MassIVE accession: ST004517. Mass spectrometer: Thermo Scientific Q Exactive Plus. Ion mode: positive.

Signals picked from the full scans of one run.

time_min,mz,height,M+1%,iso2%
12.28,803.428,1.2e6,-,-
12.28,833.113,9.0e5,-,-
12.28,714.403,8.2e5,68,-
12.28,729.411,8.1e5,-,-
12.28,699.726,6.9e5,-,-
12.28,662.112,6.6e5,-,-
12.28,424.290,4.9e5,-,-
12.30,759.067,1.1e6,120,-
12.30,773.742,1.1e6,135,-
12.30,788.418,9.5e5,109,-
12.30,655.700,9.3e5,68,-
12.30,670.375,6.8e5,109,-
12.31,729.717,1.3e6,77,-
12.31,744.393,1.1e6,118,-
12.31,611.674,1.0e6,-,-
12.31,172.169,9.8e5,-,-
12.31,641.025,8.4e5,-,-
12.31,612.009,5.5e5,-,-
12.31,646.473,5.0e5,-,-
12.32,431.276,3.0e6,30,-
12.32,339.268,2.9e6,-,-
12.32,801.586,2.6e6,-,-
12.32,399.325,2.3e6,38,-
12.32,417.336,2.1e6,30,-
12.32,671.017,1.7e6,92,-
12.32,700.367,1.7e6,97,-
12.32,685.691,1.6e6,104,-
12.32,332.316,1.4e6,-,-
12.32,715.042,1.2e6,98,-
12.32,953.481,1.0e6,77,-
12.32,878.670,9.6e5,-,-
12.32,304.284,9.3e5,-,-
12.32,258.279,8.1e5,-,-
12.32,582.323,7.4e5,-,-
12.32,381.315,6.7e5,-,-
12.32,435.346,6.6e5,-,-
12.32,481.298,6.6e5,44,-
12.32,596.999,6.5e5,66,-
12.32,602.446,6.0e5,-,-
12.32,475.339,5.7e5,-,-
12.32,488.245,5.4e5,-,-
12.34,244.263,1.8e6,-,-
12.34,656.341,1.6e6,91,-
12.34,931.970,1.2e6,-,-
12.34,641.666,1.1e6,93,-
12.34,909.455,1.0e6,90,-
12.34,572.400,9.3e5,35,52
12.34,486.345,7.7e5,45,-
12.34,776.416,7.7e5,80,-
12.34,464.332,7.0e5,44,-
12.34,719.701,6.3e5,102,-
12.34,442.319,5.7e5,53,-
12.34,975.493,5.0e5,111,-
12.34,690.686,5.0e5,-,-
12.34,705.027,4.9e5,-,-
12.35,417.117,3.9e6,-,-
12.35,399.107,3.9e6,19,-
12.35,568.144,2.0e6,-,-
12.35,470.332,2.0e6,28,-
12.35,541.394,1.7e6,29,-
12.35,439.099,1.5e6,-,-
12.35,207.065,1.4e6,-,-
12.35,434.144,1.4e6,-,-
12.35,865.429,1.3e6,124,-
12.35,710.376,1.2e6,86,-
12.35,688.363,1.2e6,-,-
12.35,551.117,1.1e6,-,-
12.35,193.049,1.1e6,-,-
12.35,237.076,1.1e6,-,-
12.35,887.442,1.1e6,102,-
12.35,626.990,9.5e5,89,-
12.35,612.315,7.9e5,104,-
12.35,563.376,7.7e5,29,-
12.35,530.371,7.3e5,55,-
12.35,508.358,7.1e5,51,-
12.35,453.305,5.7e5,-,-
12.36,478.170,2.3e6,-,-
12.36,461.144,1.6e6,-,-
12.36,799.390,1.6e6,89,-
12.36,483.125,1.5e6,-,-
12.36,644.337,1.5e6,69,-
12.36,622.324,1.4e6,60,-
12.36,821.403,1.3e6,89,-
12.36,843.416,1.3e6,88,-
12.36,666.350,1.2e6,82,-
12.36,582.964,6.7e5,-,-
12.36,597.639,6.7e5,-,-
12.37,578.298,1.8e6,65,-
12.37,755.364,1.8e6,78,-
12.37,556.285,1.7e6,60,-
12.37,777.377,1.5e6,94,-
12.37,600.311,1.5e6,69,-
12.37,522.196,1.5e6,-,-
12.37,534.345,9.5e5,37,-
12.37,374.305,8.7e5,-,-
12.37,214.253,7.9e5,17,-
12.37,527.152,7.2e5,-,-
12.37,568.289,5.3e5,-,-
12.39,228.269,2.5e6,15,-
12.39,689.325,2.3e6,77,-
12.39,711.338,2.1e6,75,-
12.39,733.351,1.8e6,78,-
12.39,566.223,1.6e6,-,-
12.39,534.272,1.4e6,-,-
12.39,577.133,1.3e6,-,-
12.39,571.179,6.0e5,-,-
12.39,962.458,5.2e5,-,-
12.40,612.171,3.9e6,34,-
12.40,595.144,3.5e6,34,-
12.40,667.311,2.6e6,69,-
12.40,645.298,2.5e6,68,-
12.40,610.249,1.9e6,-,-
12.40,654.275,1.6e6,36,-
12.40,698.301,1.5e6,32,-
12.40,742.327,1.4e6,-,-
12.40,786.352,1.3e6,-,-
12.40,615.315,1.2e6,-,-
12.40,830.379,1.0e6,-,-
12.40,149.023,9.0e5,-,-
12.40,874.405,8.5e5,-,-
12.40,617.126,7.5e5,-,-
12.40,762.353,7.0e5,58,-
12.40,918.431,6.0e5,-,-
12.40,740.340,5.8e5,84,-
12.40,297.170,5.6e5,-,-
12.40,718.327,5.1e5,83,-
12.40,636.785,5.0e5,56,-
12.40,784.367,4.9e5,79,-
12.41,470.384,2.5e6,30,-
12.41,251.128,2.1e6,-,-
12.41,623.285,1.5e6,76,-
12.41,696.314,6.0e5,75,-
12.41,1096.458,5.8e5,-,-
12.41,498.327,5.7e5,25,-
12.41,674.301,5.6e5,58,-
12.43,656.197,1.8e6,40,-
12.43,639.170,1.3e6,35,-
12.43,920.353,9.7e5,47,-
12.43,964.380,8.6e5,51,-
12.43,661.152,8.2e5,-,-
12.43,601.272,8.2e5,67,-
12.43,579.259,8.1e5,59,-
12.43,1008.406,7.9e5,57,-
12.43,621.159,7.6e5,35,-
12.43,258.279,7.6e5,-,-
12.43,557.246,6.4e5,68,-
12.43,744.249,6.1e5,-,-
12.43,1052.432,5.8e5,-,-
12.43,749.205,5.5e5,37,-
12.44,876.327,9.5e5,43,-
12.44,832.301,8.5e5,46,-
12.44,788.276,7.0e5,43,-
12.44,346.331,5.2e5,-,-
12.44,522.378,4.9e5,-,-
12.45,298.274,3.7e6,19,-
12.45,358.295,9.9e5,-,-
12.47,286.274,3.2e6,19,-
12.47,357.311,1.6e6,-,-
12.47,272.295,1.0e6,-,-
12.47,534.345,8.6e5,-,-
12.47,268.263,7.7e5,-,-
12.47,258.134,7.6e5,-,-
12.48,272.258,1.5e6,-,-
12.48,453.357,1.3e6,-,-
12.48,343.263,1.1e6,-,-
12.48,341.259,8.5e5,-,-
12.49,437.193,2.3e6,27,-
12.49,556.363,7.5e5,-,-
12.49,281.138,6.2e5,-,-
12.51,484.347,2.7e6,25,5
12.51,467.321,7.4e5,24,-
12.51,392.278,6.1e5,-,-
12.51,389.268,4.9e5,24,-
12.52,556.405,1.2e6,29,-
12.53,288.290,4.2e6,18,-
12.53,396.259,1.2e6,19,-
12.53,237.233,6.2e5,15,-
12.55,327.008,2.6e6,10,91
12.55,331.002,7.3e5,-,-
12.56,286.310,2.7e6,23,-
12.57,484.363,1.2e6,-,-
12.57,431.315,1.0e6,-,-
12.57,255.195,7.4e5,-,-
12.57,90.055,6.9e5,-,-
12.57,603.418,5.1e5,42,-
12.59,375.289,3.1e6,23,-
12.59,258.279,9.1e5,-,-
12.59,371.326,7.9e5,-,-
12.59,390.357,7.8e5,-,-
12.59,559.392,6.0e5,68,-
12.59,329.189,5.6e5,20,-
12.59,581.405,5.1e5,53,-
12.60,90.055,3.1e6,-,-
12.60,487.374,1.9e6,-,-
12.60,493.352,9.2e5,46,-
12.60,515.366,8.7e5,52,-
12.60,537.379,6.0e5,65,-
12.61,355.263,1.5e6,23,-
12.61,471.340,8.4e5,61,-
12.61,417.336,8.0e5,-,-
12.61,449.326,7.8e5,47,-
12.61,486.229,5.7e5,-,-
12.61,255.127,5.7e5,-,-
12.63,360.311,4.1e6,22,-
12.63,376.259,2.6e6,20,-
12.63,264.132,9.0e5,36,-
12.63,316.285,8.0e5,-,-
12.63,383.327,5.1e5,-,-
12.64,376.305,2.7e6,-,-
12.65,299.269,8.8e5,-,-
12.65,109.022,7.6e5,-,-
12.66,387.192,1.6e6,-,-
12.66,223.988,5.9e5,-,-
12.66,660.488,5.4e5,41,-
12.68,426.261,2.2e6,-,-
12.68,112.018,1.6e6,-,-
12.68,99.512,1.5e6,-,-
12.68,630.441,1.1e6,-,-
12.68,139.988,1.1e6,-,-
12.68,332.316,9.3e5,-,-
12.69,599.435,1.7e6,33,-
12.69,141.958,9.5e5,-,-
12.69,482.332,7.0e5,-,-
12.69,99.014,6.6e5,-,-
12.69,97.514,6.0e5,-,-
12.69,200.995,5.8e5,-,-
12.69,100.510,5.4e5,-,-
12.70,342.300,2.5e6,-,-
12.73,299.148,4.0e6,-,-
12.73,119.083,3.7e6,-,-
12.73,528.373,2.9e6,-,-
12.74,114.127,2.4e6,-,-
12.77,128.143,1.1e6,-,-
12.78,184.205,1.3e6,-,-
12.81,256.738,1.6e6,-,-
12.82,330.300,2.5e6,-,-
12.82,84.081,1.9e6,-,-
12.82,586.415,8.8e5,-,-
12.83,256.329,1.6e6,-,-
12.83,141.958,1.5e6,-,-
12.83,588.914,1.0e6,-,-
12.84,89.507,2.1e6,-,-
12.84,223.988,1.1e6,-,-
12.84,174.127,8.6e5,-,-
12.84,100.112,7.4e5,-,-
12.84,132.102,6.9e5,-,-
12.86,846.440,3.8e6,-,-
12.86,851.395,3.0e6,76,-
12.86,119.085,2.9e6,-,-
12.86,614.446,2.2e6,28,-
12.86,373.273,1.8e6,-,-
12.86,500.359,1.7e6,-,-
12.86,281.138,1.5e6,-,-
12.86,438.196,1.5e6,-,-
12.86,652.305,1.2e6,-,-
12.86,522.373,1.2e6,67,-
12.86,100.510,1.1e6,-,-
12.86,525.362,8.8e5,-,-
12.86,515.135,8.6e5,-,-
12.86,604.378,8.4e5,-,-
12.86,235.069,8.2e5,-,-
12.86,187.126,8.1e5,-,-
12.86,299.148,7.4e5,-,-
12.86,355.262,6.8e5,-,-
12.87,163.990,9.9e5,-,-
12.87,630.292,6.9e5,-,-
12.88,454.300,2.1e6,17,-
12.88,171.149,1.4e6,-,-
12.88,398.325,1.3e6,-,-
12.88,478.347,1.3e6,56,-
12.88,184.985,8.6e5,-,-
12.88,141.983,7.3e5,-,-
12.88,97.969,5.3e5,-,-
12.88,115.095,5.1e5,-,-
12.90,182.985,3.4e6,-,-
12.90,415.320,1.4e6,-,-
12.90,274.274,1.2e6,-,-
12.90,456.334,9.4e5,80,-
12.90,434.321,8.0e5,50,-
12.90,806.581,5.2e5,48,-
12.90,560.354,5.0e5,-,-
12.91,244.227,3.6e6,-,-
12.91,344.315,1.3e6,-,-
12.91,111.522,5.4e5,-,-
12.92,99.512,2.0e6,-,-
12.92,270.206,1.8e6,20,-
12.92,470.325,5.4e5,-,-
12.93,227.200,2.5e6,-,-
12.93,109.022,1.5e6,-,-
12.95,271.238,1.6e6,-,-
12.95,293.219,8.8e5,-,-
12.95,99.013,8.7e5,-,-
12.95,386.326,7.3e5,-,-
12.96,346.331,1.9e6,-,-
12.96,316.321,1.7e6,15,-
12.96,97.514,1.0e6,-,-
12.96,240.119,7.7e5,-,-
12.96,529.362,6.2e5,63,-
12.96,90.055,5.7e5,-,-
12.96,718.530,5.6e5,52,-
12.96,551.376,5.3e5,-,-
12.97,144.982,2.3e6,-,-
12.97,424.341,1.6e6,-,-
12.97,688.482,1.1e6,36,-
12.99,591.148,1.6e6,33,-
12.99,374.362,1.2e6,-,-
12.99,207.065,8.5e5,-,-
12.99,485.336,7.8e5,-,-
12.99,507.350,6.4e5,59,-
12.99,685.509,6.1e5,-,-
12.99,381.214,5.7e5,-,-
13.00,92.037,2.3e6,-,-
13.00,807.573,2.1e6,38,-
13.00,488.245,1.8e6,32,32
13.00,657.477,1.5e6,42,-
13.00,757.533,1.4e6,-,-
13.00,398.305,1.3e6,22,-
13.00,679.459,1.1e6,40,-
13.00,243.210,1.0e6,-,-
13.00,247.129,1.0e6,26,-
13.00,189.163,8.1e5,-,-
13.00,321.257,7.9e5,-,-
13.00,91.054,7.8e5,-,-
13.00,382.087,6.9e5,-,-
13.00,181.122,6.7e5,-,-
13.00,175.148,6.7e5,-,-
13.00,105.070,6.6e5,-,-
13.00,215.179,6.0e5,-,-
13.00,195.138,5.9e5,-,-
13.00,275.200,5.8e5,-,-
13.00,229.195,5.8e5,-,-
13.00,161.132,5.6e5,-,-
13.00,95.085,5.2e5,-,-
13.00,370.331,5.2e5,-,-
13.00,89.318,5.0e5,-,-
13.00,447.218,5.0e5,-,-
13.00,135.116,4.9e5,-,-
13.01,466.352,1.3e6,25,-
13.01,482.323,8.9e5,-,-
13.01,614.410,7.4e5,-,-
13.01,540.372,7.3e5,38,-
13.01,463.324,5.3e5,46,-
13.03,401.341,4.5e6,28,-
13.03,829.654,2.9e6,53,-
13.03,586.415,2.7e6,30,-
13.03,383.330,2.5e6,24,-
13.03,349.273,1.3e6,-,-
13.03,437.362,5.6e5,-,-
13.03,661.460,5.2e5,73,-
13.04,286.310,1.2e6,17,-
13.04,639.447,6.5e5,64,-
13.04,416.355,6.4e5,-,-
13.05,118.086,1.5e6,-,-
13.05,358.331,7.1e5,-,-
13.05,617.434,6.3e5,78,-
13.07,314.305,1.3e6,-,-
13.07,595.421,7.2e5,68,-
13.08,356.352,2.9e6,24,-
13.08,111.522,4.9e5,-,-
13.09,411.358,4.3e6,27,-
13.09,322.259,9.4e5,-,-
13.09,551.394,9.4e5,56,-
13.09,573.407,8.8e5,58,-
13.09,498.363,6.6e5,-,-
13.09,199.169,6.3e5,-,-
13.09,400.378,6.3e5,-,-
13.09,327.214,6.2e5,-,-
13.09,305.232,5.5e5,-,-
13.11,410.311,1.8e6,-,-
13.11,328.321,1.6e6,-,-
13.11,366.285,1.5e6,-,-
13.11,355.263,1.3e6,-,-
13.11,454.337,1.2e6,-,-
13.12,284.295,1.2e6,20,-
13.12,529.381,1.1e6,56,-
13.12,402.346,5.3e5,-,-
13.13,507.368,1.1e6,45,-
13.13,478.292,5.7e5,23,-
13.14,112.018,2.4e6,-,-
13.14,485.355,1.1e6,51,-
13.14,184.985,7.4e5,-,-
13.16,354.285,4.1e6,17,-
13.16,600.431,2.7e6,33,8
13.16,270.315,2.3e6,-,-
13.16,672.488,1.1e6,41,-
13.16,394.277,1.1e6,-,-
13.16,417.295,1.1e6,-,-
13.16,463.342,1.1e6,49,-
13.16,200.995,7.1e5,-,-
13.16,399.358,6.7e5,-,-
13.16,583.404,5.0e5,-,-
13.17,139.988,1.9e6,-,-
13.17,512.342,1.5e6,26,-
13.17,205.017,8.4e5,-,-
13.17,474.247,7.4e5,-,-
13.17,441.329,7.3e5,50,-
13.18,99.014,8.2e5,-,-
13.18,580.397,5.2e5,57,-
13.18,353.268,5.0e5,-,-
13.20,401.341,3.9e6,27,-
